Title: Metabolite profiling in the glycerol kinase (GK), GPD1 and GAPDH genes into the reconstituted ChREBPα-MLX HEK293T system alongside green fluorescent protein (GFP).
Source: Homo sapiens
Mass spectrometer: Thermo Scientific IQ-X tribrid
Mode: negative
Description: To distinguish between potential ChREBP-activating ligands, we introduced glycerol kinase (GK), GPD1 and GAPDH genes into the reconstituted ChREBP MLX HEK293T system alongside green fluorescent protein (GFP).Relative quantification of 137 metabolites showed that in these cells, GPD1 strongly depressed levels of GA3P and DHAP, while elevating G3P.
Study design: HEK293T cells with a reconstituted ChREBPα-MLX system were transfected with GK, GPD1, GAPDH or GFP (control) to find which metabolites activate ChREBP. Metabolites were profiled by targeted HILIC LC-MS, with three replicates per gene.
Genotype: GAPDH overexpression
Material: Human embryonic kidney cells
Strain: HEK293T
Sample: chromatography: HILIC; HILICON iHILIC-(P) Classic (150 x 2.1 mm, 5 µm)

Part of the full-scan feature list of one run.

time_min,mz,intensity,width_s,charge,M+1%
3.89,189.077,6.5e4,4,-,-
3.89,215.129,5.7e4,7,-,-
3.89,144.066,5.2e4,6,-,-
3.89,142.051,4.7e4,6,-,-
3.89,130.051,4.7e4,7,-,-
3.89,89.034,4.3e4,22,-,-
3.89,187.053,4.1e4,15,-,-
3.89,164.035,3.8e4,4,-,-
3.89,316.085,3.1e4,4,-,-
3.89,163.061,3.0e4,6,-,-
3.89,216.087,2.6e4,4,-,-
3.89,326.081,2.5e4,4,-,-
3.89,259.119,2.2e4,4,-,-
3.89,257.139,1.3e4,6,-,-
3.91,217.052,1.7e5,6,-,-
3.91,288.120,8.0e4,6,-,-
3.91,139.051,5.3e4,4,-,-
3.91,112.040,3.6e4,12,-,-
3.91,144.030,3.6e4,6,-,-
3.91,244.063,3.2e4,4,-,-
3.91,117.056,2.6e4,13,-,-
3.91,275.086,2.3e4,6,-,-
3.91,159.030,2.2e4,6,-,-
3.91,327.167,1.5e4,9,-,-
3.91,107.061,1.4e4,6,-,-
3.93,162.023,9.6e4,6,-,-
3.93,189.057,7.5e4,11,-,-
3.93,293.099,6.6e4,6,-,-
3.93,331.054,5.4e4,4,-,-
3.93,184.001,3.0e4,6,-,-
3.93,315.080,3.0e4,4,-,-
3.93,219.068,2.0e4,6,-,-
3.93,357.133,2.0e4,4,-,-
3.93,147.043,1.9e4,4,-,-
3.93,168.028,1.8e4,6,-,-
3.93,84.045,1.3e4,4,-,-
3.93,131.035,1.3e4,8,-,-
3.93,99.009,1.2e4,6,-,-
3.96,235.039,1.0e5,8,-,-
3.96,134.047,7.6e4,10,1,6
